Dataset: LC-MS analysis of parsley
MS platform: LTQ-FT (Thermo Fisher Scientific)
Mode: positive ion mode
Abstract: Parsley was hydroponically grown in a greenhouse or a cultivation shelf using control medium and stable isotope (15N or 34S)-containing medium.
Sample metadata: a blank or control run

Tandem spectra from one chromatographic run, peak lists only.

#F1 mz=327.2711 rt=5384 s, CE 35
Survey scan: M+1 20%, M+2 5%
310.191 100
297.116 6
292.262 5
282.077 4
250.148 4
249.291 4
228.087 4

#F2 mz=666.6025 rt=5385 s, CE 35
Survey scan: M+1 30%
648.770 100
635.260 8
630.992 12
610.522 15
607.460 13
606.554 11
592.476 9
570.267 9
554.303 7
326.334 11

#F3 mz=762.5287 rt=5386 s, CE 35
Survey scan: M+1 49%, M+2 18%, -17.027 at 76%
744.412 100
636.293 21
576.988 17
572.370 17
491.427 28
454.442 21
418.466 21
341.309 15
332.182 22
270.133 18

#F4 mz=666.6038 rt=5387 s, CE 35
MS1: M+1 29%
648.758 100
648.052 68
610.212 29
606.477 33
588.667 19
577.255 28
562.518 21
502.974 18
478.300 18
374.307 19

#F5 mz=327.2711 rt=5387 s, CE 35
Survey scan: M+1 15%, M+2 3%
310.169 100
296.981 7
282.255 4
250.177 5
214.151 5

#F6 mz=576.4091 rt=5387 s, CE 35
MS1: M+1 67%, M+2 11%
559.268 100
558.539 11
447.167 9
277.154 6

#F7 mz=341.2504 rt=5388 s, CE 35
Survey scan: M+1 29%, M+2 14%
323.248 100
305.166 4
296.205 7

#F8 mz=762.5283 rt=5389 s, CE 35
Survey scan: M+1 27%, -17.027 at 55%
745.277 100
744.408 63
697.415 60
591.473 45
510.591 69
492.799 53
490.720 43
486.419 84
446.420 50
383.253 48

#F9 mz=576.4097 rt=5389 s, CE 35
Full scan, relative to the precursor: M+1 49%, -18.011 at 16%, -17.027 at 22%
559.219 100
447.168 7
277.217 4

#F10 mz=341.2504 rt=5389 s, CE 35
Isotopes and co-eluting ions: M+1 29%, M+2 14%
325.170 100
307.312 7

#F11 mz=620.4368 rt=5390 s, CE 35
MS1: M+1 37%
603.348 100
602.667 8
491.251 7
277.211 6

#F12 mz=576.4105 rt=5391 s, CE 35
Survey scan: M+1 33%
559.291 100
447.291 6
277.260 5

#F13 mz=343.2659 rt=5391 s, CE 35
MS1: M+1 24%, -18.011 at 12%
325.222 100
307.204 7

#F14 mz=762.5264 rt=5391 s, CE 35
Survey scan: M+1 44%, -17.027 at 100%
745.389 43
744.313 100
727.346 32
707.879 20
702.586 25
681.812 21
560.199 22
550.304 19
457.434 22
255.116 36

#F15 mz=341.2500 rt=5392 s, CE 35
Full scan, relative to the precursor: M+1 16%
323.266 100
305.197 5
296.239 6

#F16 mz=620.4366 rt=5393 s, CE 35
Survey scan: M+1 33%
603.380 100
602.743 15
491.160 10
321.251 6
277.260 7

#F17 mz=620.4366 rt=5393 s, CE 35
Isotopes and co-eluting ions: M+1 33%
604.435 100
603.765 49
561.558 10
559.833 5
491.541 9
322.265 5
277.337 4

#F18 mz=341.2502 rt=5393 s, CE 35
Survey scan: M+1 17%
323.263 100
305.173 5
296.213 11

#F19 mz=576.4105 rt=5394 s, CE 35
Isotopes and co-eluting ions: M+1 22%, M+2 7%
560.271 100
559.225 70
517.346 5
448.353 6
278.242 6

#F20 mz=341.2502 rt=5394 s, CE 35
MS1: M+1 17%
325.368 100
324.656 16
307.215 6

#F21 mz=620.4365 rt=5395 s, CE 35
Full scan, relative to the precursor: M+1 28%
603.193 100
491.138 5
321.008 5
277.293 5

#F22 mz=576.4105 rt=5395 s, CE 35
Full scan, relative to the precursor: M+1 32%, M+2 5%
560.223 100
559.208 54
448.281 5
447.182 9

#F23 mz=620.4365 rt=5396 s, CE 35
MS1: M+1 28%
604.259 100
603.511 23
562.774 4
561.371 14
516.120 8
492.220 7
277.308 5

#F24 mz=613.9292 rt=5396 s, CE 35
597.171 6
595.256 13
577.458 6
555.735 11
539.365 11
536.245 5
525.350 6
351.385 5
341.245 7
318.319 100

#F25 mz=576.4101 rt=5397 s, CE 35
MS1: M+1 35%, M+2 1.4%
560.334 100
559.353 23

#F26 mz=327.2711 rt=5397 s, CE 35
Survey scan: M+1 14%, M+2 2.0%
311.292 100
310.672 16
283.034 7
255.155 19
252.966 37
251.181 16
183.137 6
171.032 7
156.877 5
97.092 5

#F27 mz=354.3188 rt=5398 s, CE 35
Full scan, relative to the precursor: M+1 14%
337.326 4
336.301 79
330.987 26
318.222 6
313.260 100
295.228 7

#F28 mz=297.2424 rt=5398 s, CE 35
280.161 100
279.172 36
262.256 10

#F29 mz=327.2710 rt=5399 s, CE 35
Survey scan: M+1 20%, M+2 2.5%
311.178 100
309.269 5
298.203 4
255.184 10
252.903 22
251.100 11

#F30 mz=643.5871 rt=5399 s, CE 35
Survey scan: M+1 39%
625.620 100
567.238 53
557.379 51
555.565 92
472.654 42
471.205 88
355.252 40
325.052 65
278.857 53
267.114 65

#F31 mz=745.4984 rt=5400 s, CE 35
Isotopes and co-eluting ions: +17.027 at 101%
727.122 100
687.047 24
685.462 21
671.545 21
653.325 26
633.057 22
587.263 32
573.489 69
457.425 31
417.059 42

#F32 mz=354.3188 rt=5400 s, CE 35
336.338 54
331.041 38
313.160 100

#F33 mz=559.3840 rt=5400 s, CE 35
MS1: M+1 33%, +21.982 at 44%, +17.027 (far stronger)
541.360 54
515.118 21
499.275 26
471.269 31
447.192 86
321.215 46
277.183 100
255.092 39
233.175 25
177.144 21

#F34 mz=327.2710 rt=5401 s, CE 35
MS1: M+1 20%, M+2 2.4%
311.181 100
283.118 5
255.136 11
253.078 17
250.982 13

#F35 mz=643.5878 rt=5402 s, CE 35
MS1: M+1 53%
625.409 100
609.301 31
608.286 33
601.540 30
583.330 54
570.350 19
513.568 26
397.318 26
366.437 25
341.315 22

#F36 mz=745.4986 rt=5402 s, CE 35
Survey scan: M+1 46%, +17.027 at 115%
727.388 100
657.406 18
641.538 33
615.380 49
587.237 18
573.321 43
469.090 37
453.468 17
337.214 28
310.969 19

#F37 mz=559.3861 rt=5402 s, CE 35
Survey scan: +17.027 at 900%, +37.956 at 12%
541.342 17
540.698 18
515.248 30
471.506 19
447.252 100
321.153 34
283.282 15
277.191 85
255.127 18
233.192 30

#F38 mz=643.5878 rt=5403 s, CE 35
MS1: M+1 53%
627.361 95
626.219 100
609.387 59
587.628 49
582.569 35
525.393 51
421.390 42
395.235 78
319.385 58
238.037 40

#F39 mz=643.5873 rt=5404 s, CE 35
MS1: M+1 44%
625.337 100
583.367 26
569.319 29
555.390 21
554.570 30
515.455 27
409.367 23
397.255 26
311.317 32
233.217 19

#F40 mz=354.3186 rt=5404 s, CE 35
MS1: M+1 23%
336.260 68
331.057 35
313.235 100

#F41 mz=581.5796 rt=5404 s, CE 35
563.372 100
535.325 31
521.497 34
519.340 27
493.167 32
469.404 48
447.266 23
409.306 36
395.112 23
331.036 31

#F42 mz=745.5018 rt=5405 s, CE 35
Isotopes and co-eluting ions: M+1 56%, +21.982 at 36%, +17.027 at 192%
727.631 100
726.996 97
671.637 74
585.517 35
573.439 38
441.140 37
423.151 96
394.893 40
365.318 57
335.126 59

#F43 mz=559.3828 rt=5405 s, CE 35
541.411 47
540.392 22
515.326 27
499.149 33
471.399 28
447.242 100
321.151 46
309.191 25
277.227 83
233.207 25

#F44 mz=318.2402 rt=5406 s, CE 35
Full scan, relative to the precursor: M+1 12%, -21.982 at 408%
300.768 100
287.017 16
282.826 16
268.990 6
261.287 8
259.177 6
241.257 9
183.066 13
169.111 9
122.921 6

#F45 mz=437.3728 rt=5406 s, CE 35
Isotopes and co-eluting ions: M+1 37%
420.417 49
419.416 100
402.331 72
391.203 5
385.422 12
384.384 23
377.118 6

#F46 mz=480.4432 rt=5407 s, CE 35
463.503 91
462.215 100
444.324 44
439.238 30
422.296 28
420.343 28
392.392 37
387.950 21
337.411 24
277.962 22

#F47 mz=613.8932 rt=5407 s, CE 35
596.291 10
595.377 21
572.510 14
553.620 16
499.162 12
441.202 12
381.308 12
353.224 12
318.272 100
221.124 14

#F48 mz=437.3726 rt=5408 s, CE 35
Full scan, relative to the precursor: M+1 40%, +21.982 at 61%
420.393 52
419.332 100
402.383 88
391.307 4
385.460 9
384.373 19
367.278 7

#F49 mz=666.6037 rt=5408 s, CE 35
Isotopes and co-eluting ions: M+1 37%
649.460 30
648.466 100
630.585 8
610.351 25
609.348 13
607.611 9
606.384 20
598.867 12
335.323 9
295.211 14

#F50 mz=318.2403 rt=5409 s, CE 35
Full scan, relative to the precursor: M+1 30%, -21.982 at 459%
300.803 100
286.892 20
283.079 28
269.039 12
261.034 14
183.024 10
169.100 5
167.147 10
155.111 9
135.069 6

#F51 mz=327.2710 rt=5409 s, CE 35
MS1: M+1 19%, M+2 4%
311.239 4
310.143 100
292.205 9
282.211 4
250.216 8
228.133 5

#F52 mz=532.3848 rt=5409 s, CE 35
515.354 100
514.726 25
403.046 7
321.155 4

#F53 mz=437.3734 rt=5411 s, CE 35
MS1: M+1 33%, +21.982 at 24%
420.384 55
419.417 100
402.335 80
385.437 10
384.311 19
367.292 5

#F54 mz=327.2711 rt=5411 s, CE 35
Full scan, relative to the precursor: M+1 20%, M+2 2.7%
310.189 100
309.256 5
297.135 5
292.150 7
282.096 5
250.250 6
228.155 6
129.044 5

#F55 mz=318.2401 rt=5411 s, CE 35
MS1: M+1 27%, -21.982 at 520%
301.017 100
300.241 45
287.071 11
283.207 12
277.035 7
272.937 7
269.119 12
182.982 8
124.967 8
101.021 8

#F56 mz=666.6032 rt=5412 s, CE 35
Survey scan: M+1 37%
648.393 100
607.270 16
606.054 18
604.087 20
580.490 18
565.687 13
554.886 15
523.183 16
336.297 18
320.728 15

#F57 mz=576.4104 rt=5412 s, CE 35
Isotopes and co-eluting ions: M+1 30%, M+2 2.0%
559.207 100
447.132 7
277.186 6

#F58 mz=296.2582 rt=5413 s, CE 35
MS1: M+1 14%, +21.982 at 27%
279.207 100
261.164 10
243.244 6
170.095 7

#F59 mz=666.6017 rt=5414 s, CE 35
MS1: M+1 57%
648.723 100
648.089 20
631.051 28
609.988 27
608.442 42
538.195 15
476.174 14
464.377 18
404.316 30
272.158 16

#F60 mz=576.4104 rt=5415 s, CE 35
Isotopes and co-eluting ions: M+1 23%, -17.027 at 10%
559.175 100
447.071 6
277.112 6
